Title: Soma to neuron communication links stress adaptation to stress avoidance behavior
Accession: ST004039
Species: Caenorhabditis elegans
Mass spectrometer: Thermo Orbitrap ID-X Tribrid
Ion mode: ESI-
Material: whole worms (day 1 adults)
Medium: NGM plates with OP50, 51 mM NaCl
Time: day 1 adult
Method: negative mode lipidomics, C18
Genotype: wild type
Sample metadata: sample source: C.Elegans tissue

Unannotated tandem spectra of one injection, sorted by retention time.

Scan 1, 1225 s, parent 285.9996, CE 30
59.014 ... 100 | 69.036 ... 10

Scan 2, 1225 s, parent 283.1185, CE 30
282.252 ... 2 | 283.264 ... 100

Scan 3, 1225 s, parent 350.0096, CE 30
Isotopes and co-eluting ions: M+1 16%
53.174 ... 22 | 59.014 ... 45 | 71.226 ... 21 | 121.030 ... 100 | 128.511 ... 19 | 235.558 ... 23 | 288.830 ... 21

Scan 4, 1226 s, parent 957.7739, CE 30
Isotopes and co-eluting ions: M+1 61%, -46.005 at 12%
159.838 ... 93 | 201.816 ... 100 | 208.544 ... 93 | 230.667 ... 85 | 251.434 ... 100 | 535.298 ... 90

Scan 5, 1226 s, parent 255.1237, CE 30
173.044 ... 100

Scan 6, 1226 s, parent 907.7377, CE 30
281.250 ... 100 | 295.260 ... 56 | 310.060 ... 64 | 336.737 ... 62 | 533.579 ... 59 | 890.002 ... 55

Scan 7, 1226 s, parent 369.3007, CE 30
50.766 ... 32 | 51.670 ... 34 | 59.014 ... 100 | 61.565 ... 35 | 141.017 ... 47 | 185.673 ... 33

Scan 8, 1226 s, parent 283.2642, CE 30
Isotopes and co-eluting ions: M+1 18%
283.156 ... 1 | 283.198 ... 1 | 283.264 ... 100 | 283.330 ... 1 | 283.347 ... 1

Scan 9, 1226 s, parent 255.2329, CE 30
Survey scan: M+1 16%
173.045 ... 1 | 255.233 ... 100

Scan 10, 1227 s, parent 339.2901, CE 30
121.030 ... 30 | 145.092 ... 20 | 339.288 ... 100

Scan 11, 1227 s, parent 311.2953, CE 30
56.051 ... 26 | 73.994 ... 23 | 97.974 ... 23 | 98.025 ... 26 | 173.922 ... 24 | 209.088 ... 23 | 223.207 ... 51 | 267.197 ... 63 | 286.979 ... 21 | 311.297 ... 100

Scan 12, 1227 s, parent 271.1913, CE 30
59.014 ... 42 | 271.192 ... 100

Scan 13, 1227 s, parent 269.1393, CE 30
91.118 ... 100

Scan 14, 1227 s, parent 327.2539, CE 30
59.014 ... 41 | 144.379 ... 22 | 276.850 ... 23 | 327.257 ... 100

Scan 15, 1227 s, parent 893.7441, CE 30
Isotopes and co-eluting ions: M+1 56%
96.910 ... 95 | 489.413 ... 89 | 497.700 ... 100

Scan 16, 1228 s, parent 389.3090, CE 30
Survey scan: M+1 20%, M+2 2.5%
59.014 ... 100

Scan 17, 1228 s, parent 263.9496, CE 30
88.891 ... 71 | 111.934 ... 68 | 190.090 ... 80 | 203.918 ... 100 | 207.233 ... 93

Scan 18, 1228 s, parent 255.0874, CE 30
173.045 ... 100

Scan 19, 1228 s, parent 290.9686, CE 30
59.014 ... 15 | 61.988 ... 100 | 74.905 ... 7 | 219.980 ... 7

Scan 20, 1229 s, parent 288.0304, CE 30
59.014 ... 100 | 203.973 ... 15 | 227.973 ... 16 | 228.981 ... 4

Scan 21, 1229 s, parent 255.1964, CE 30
255.122 ... 1 | 255.163 ... 1 | 255.199 ... 5 | 255.233 ... 100

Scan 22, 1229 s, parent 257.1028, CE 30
153.093 ... 60 | 257.107 ... 100

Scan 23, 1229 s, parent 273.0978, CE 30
59.014 ... 100 | 87.008 ... 68 | 171.014 ... 30 | 213.076 ... 54 | 273.101 ... 59

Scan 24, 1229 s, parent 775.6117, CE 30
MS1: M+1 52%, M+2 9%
96.353 ... 7 | 114.436 ... 7 | 132.249 ... 7 | 148.133 ... 10 | 175.338 ... 8 | 715.594 ... 100 | 716.595 ... 21

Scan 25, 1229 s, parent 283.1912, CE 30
283.264 ... 100 | 283.347 ... 1

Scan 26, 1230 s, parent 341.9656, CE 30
66.896 ... 14 | 112.985 ... 100 | 263.267 ... 13

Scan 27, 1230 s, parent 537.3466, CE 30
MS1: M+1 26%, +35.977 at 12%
59.014 ... 100 | 215.048 ... 41 | 317.355 ... 36 | 477.325 ... 93 | 518.741 ... 38

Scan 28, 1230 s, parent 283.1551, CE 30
283.264 ... 100

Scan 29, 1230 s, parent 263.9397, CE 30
53.553 ... 82 | 118.341 ... 91 | 184.112 ... 88 | 203.921 ... 100

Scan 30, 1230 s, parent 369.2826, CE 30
59.014 ... 20 | 99.010 ... 18 | 116.013 ... 15 | 208.912 ... 18 | 369.282 ... 100

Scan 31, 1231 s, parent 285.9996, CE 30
59.014 ... 100 | 70.008 ... 11 | 225.979 ... 18

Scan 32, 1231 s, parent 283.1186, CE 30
282.252 ... 1 | 283.264 ... 100

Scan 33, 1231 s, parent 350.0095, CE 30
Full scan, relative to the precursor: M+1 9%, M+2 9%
59.014 ... 28 | 60.525 ... 12 | 121.029 ... 100 | 227.900 ... 15 | 246.421 ... 15

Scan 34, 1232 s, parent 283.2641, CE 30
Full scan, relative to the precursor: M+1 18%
283.197 ... 1 | 283.264 ... 100 | 283.329 ... 1 | 283.346 ... 1

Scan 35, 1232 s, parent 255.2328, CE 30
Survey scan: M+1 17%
173.046 ... 1 | 255.233 ... 100

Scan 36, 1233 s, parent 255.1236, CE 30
173.046 ... 100 | 255.123 ... 53

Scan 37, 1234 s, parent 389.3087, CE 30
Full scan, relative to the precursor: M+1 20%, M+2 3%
59.014 ... 100

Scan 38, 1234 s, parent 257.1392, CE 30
74.958 ... 25 | 87.008 ... 33 | 101.905 ... 23 | 110.057 ... 25 | 121.859 ... 29 | 153.092 ... 34 | 186.970 ... 25 | 197.083 ... 36 | 257.141 ... 100

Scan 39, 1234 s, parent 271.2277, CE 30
59.014 ... 51 | 87.009 ... 52 | 94.963 ... 37 | 172.115 ... 32 | 271.228 ... 100

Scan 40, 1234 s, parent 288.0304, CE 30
59.014 ... 100 | 203.973 ... 16 | 227.973 ... 16 | 228.980 ... 5

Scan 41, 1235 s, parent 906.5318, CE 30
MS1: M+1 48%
138.052 ... 66 | 241.217 ... 100 | 269.218 ... 60 | 482.567 ... 72 | 745.466 ... 71

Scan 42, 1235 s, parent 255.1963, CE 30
173.046 ... 12 | 255.199 ... 100

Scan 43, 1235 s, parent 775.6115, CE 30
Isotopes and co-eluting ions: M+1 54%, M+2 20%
83.837 ... 11 | 103.608 ... 9 | 175.632 ... 8 | 199.443 ... 8 | 715.593 ... 100 | 716.595 ... 19

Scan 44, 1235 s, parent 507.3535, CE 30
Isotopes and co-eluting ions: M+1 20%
59.014 ... 100 | 86.980 ... 58 | 89.945 ... 54 | 282.854 ... 67 | 314.282 ... 49 | 447.329 ... 60

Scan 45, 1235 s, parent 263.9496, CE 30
54.842 ... 55 | 58.762 ... 53 | 177.904 ... 61 | 203.920 ... 100 | 238.377 ... 56

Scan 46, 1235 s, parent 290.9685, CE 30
56.675 ... 13 | 59.014 ... 19 | 61.988 ... 100 | 64.050 ... 11 | 68.349 ... 12 | 104.186 ... 11 | 128.274 ... 13 | 179.307 ... 11 | 204.577 ... 12

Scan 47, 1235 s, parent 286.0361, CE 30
56.952 ... 9 | 59.014 ... 100 | 82.991 ... 9 | 87.010 ... 8 | 201.978 ... 9 | 225.979 ... 16

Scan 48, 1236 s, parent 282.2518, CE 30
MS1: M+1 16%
121.072 ... 9 | 164.976 ... 8 | 201.027 ... 8 | 282.252 ... 100

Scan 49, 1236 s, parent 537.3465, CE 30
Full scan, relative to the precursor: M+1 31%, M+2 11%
59.014 ... 100 | 104.410 ... 32 | 186.584 ... 29 | 196.588 ... 29 | 240.291 ... 29 | 477.323 ... 69

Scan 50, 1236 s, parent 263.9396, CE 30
74.163 ... 85 | 75.665 ... 100 | 78.499 ... 94

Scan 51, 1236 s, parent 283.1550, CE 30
283.198 ... 1 | 283.264 ... 100

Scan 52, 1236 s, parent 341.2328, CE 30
85.909 ... 34 | 112.985 ... 100 | 300.805 ... 32 | 341.232 ... 60

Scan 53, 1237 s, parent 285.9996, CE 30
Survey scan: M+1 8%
59.014 ... 100 | 161.205 ... 8 | 201.981 ... 9 | 225.980 ... 20

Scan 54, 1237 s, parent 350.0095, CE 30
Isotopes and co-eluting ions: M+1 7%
59.014 ... 27 | 63.089 ... 16 | 116.942 ... 16 | 121.030 ... 100 | 160.871 ... 16

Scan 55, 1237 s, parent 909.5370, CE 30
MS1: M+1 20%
135.773 ... 90 | 811.958 ... 100

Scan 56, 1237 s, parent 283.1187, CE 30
282.251 ... 2 | 283.158 ... 1 | 283.264 ... 100

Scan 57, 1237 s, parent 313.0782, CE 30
59.014 ... 23 | 91.022 ... 100 | 112.066 ... 8 | 223.029 ... 10

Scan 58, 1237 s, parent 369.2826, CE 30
54.897 ... 22 | 59.014 ... 53 | 88.927 ... 23 | 99.009 ... 36 | 211.114 ... 30 | 369.286 ... 100

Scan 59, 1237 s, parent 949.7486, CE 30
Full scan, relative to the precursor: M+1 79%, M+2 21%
100.826 ... 82 | 119.097 ... 79 | 186.531 ... 96 | 344.375 ... 76 | 379.571 ... 91 | 602.578 ... 100

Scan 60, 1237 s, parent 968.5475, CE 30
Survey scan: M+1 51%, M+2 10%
121.030 ... 100 | 144.001 ... 42 | 283.113 ... 43 | 521.363 ... 45

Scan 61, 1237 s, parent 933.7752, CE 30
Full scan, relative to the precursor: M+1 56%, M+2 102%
168.216 ... 96 | 230.880 ... 87 | 252.149 ... 91 | 272.248 ... 90 | 410.763 ... 93 | 424.790 ... 93 | 564.015 ... 91 | 706.212 ... 94 | 739.029 ... 100 | 779.116 ... 90

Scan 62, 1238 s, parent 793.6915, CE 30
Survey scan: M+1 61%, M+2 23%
99.139 ... 92 | 340.677 ... 100

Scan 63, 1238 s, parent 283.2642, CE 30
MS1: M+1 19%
201.024 ... 1 | 283.264 ... 100

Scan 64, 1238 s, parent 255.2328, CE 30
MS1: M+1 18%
173.046 ... 1 | 255.233 ... 100

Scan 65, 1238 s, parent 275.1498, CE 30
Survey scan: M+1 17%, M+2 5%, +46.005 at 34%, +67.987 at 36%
57.656 ... 39 | 59.014 ... 53 | 59.795 ... 38 | 86.682 ... 41 | 119.615 ... 36 | 143.072 ... 36 | 188.480 ... 33 | 229.307 ... 35 | 275.152 ... 100

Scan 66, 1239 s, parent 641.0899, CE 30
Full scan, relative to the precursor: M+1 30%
94.997 ... 100 | 102.911 ... 79 | 145.876 ... 60 | 304.209 ... 63

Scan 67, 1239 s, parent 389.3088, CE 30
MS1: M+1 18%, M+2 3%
59.014 ... 100

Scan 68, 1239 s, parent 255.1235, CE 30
183.220 ... 100

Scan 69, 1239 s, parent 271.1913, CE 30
90.999 ... 55 | 271.193 ... 100

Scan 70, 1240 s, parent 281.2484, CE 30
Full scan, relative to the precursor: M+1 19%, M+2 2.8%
281.141 ... 1 | 281.183 ... 1 | 281.248 ... 100 | 281.330 ... 1

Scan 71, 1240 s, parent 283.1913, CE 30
283.264 ... 100

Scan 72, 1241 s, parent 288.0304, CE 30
59.014 ... 100 | 203.973 ... 14 | 227.973 ... 16 | 228.981 ... 4

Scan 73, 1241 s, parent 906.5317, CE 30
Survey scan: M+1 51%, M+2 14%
111.596 ... 81 | 126.810 ... 100 | 524.334 ... 89 | 830.031 ... 97

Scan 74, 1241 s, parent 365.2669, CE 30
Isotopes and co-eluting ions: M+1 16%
50.949 ... 17 | 99.046 ... 17 | 121.029 ... 22 | 283.265 ... 100

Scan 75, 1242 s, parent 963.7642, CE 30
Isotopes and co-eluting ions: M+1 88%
140.044 ... 89 | 184.154 ... 100 | 187.210 ... 76 | 319.257 ... 80

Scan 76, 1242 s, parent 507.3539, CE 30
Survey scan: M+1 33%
59.014 ... 100 | 60.164 ... 42 | 88.313 ... 50 | 95.829 ... 41 | 134.485 ... 40 | 135.417 ... 46

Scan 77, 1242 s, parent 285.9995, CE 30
59.014 ... 100 | 225.980 ... 11

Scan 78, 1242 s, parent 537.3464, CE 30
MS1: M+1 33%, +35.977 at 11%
59.014 ... 100 | 68.194 ... 49 | 74.437 ... 57 | 136.529 ... 54 | 260.601 ... 46 | 477.329 ... 91

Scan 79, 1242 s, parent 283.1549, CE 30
282.919 ... 1 | 283.159 ... 1 | 283.264 ... 100

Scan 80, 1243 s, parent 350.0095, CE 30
59.014 ... 24 | 121.029 ... 100 | 184.925 ... 15 | 259.760 ... 16

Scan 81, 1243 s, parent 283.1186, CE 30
208.995 ... 100

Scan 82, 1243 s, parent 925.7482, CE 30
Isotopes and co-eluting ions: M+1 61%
171.818 ... 80 | 203.597 ... 84 | 241.343 ... 100 | 290.329 ... 79 | 484.240 ... 91

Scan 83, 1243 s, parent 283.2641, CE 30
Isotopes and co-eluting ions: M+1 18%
201.025 ... 1 | 283.264 ... 100

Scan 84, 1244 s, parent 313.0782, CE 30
53.890 ... 8 | 54.483 ... 8 | 59.014 ... 13 | 70.829 ... 7 | 91.022 ... 100 | 96.330 ... 9 | 191.739 ... 8 | 210.499 ... 8

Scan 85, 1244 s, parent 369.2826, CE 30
59.014 ... 52 | 68.926 ... 24 | 141.017 ... 27 | 309.287 ... 21 | 369.285 ... 100

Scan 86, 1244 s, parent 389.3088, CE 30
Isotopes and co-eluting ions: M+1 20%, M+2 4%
59.014 ... 100

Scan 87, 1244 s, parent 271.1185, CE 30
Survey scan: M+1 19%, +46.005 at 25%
84.961 ... 48 | 90.976 ... 50 | 271.121 ... 100

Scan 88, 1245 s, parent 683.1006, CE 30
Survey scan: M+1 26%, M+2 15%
76.912 ... 87 | 390.893 ... 92 | 581.028 ... 100

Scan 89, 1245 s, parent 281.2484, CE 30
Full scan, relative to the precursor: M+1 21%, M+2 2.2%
281.183 ... 1 | 281.249 ... 100 | 281.330 ... 1

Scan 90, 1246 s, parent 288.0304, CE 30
59.014 ... 100 | 203.973 ... 16 | 227.973 ... 16 | 228.981 ... 4

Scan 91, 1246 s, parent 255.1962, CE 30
255.123 ... 1 | 255.163 ... 1 | 255.199 ... 7 | 255.233 ... 100 | 255.259 ... 2

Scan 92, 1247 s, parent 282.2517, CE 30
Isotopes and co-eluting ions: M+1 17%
91.540 ... 8 | 282.252 ... 100

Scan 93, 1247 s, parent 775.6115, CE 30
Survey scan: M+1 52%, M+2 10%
253.050 ... 20 | 546.836 ... 21 | 715.597 ... 100

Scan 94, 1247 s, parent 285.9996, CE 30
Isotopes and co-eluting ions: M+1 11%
59.014 ... 100 | 69.938 ... 8 | 225.981 ... 14

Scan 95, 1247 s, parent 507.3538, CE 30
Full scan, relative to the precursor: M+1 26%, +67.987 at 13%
55.859 ... 76 | 59.014 ... 100 | 69.461 ... 73 | 71.661 ... 74 | 73.188 ... 69 | 78.838 ... 78 | 119.231 ... 73 | 190.551 ... 70 | 357.086 ... 80

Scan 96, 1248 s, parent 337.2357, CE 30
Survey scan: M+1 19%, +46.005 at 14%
88.082 ... 20 | 98.963 ... 25 | 255.232 ... 100 | 282.701 ... 22

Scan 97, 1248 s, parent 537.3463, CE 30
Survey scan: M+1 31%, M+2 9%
59.014 ... 100 | 101.042 ... 29 | 326.083 ... 31 | 397.017 ... 32 | 477.329 ... 52

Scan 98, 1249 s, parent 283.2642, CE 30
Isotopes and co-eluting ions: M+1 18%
201.026 ... 1 | 283.264 ... 100

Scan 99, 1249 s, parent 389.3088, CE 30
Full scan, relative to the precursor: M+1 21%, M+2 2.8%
59.014 ... 100

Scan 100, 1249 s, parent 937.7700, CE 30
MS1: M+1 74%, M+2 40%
183.097 ... 100 | 294.840 ... 88 | 312.285 ... 87 | 576.572 ... 94
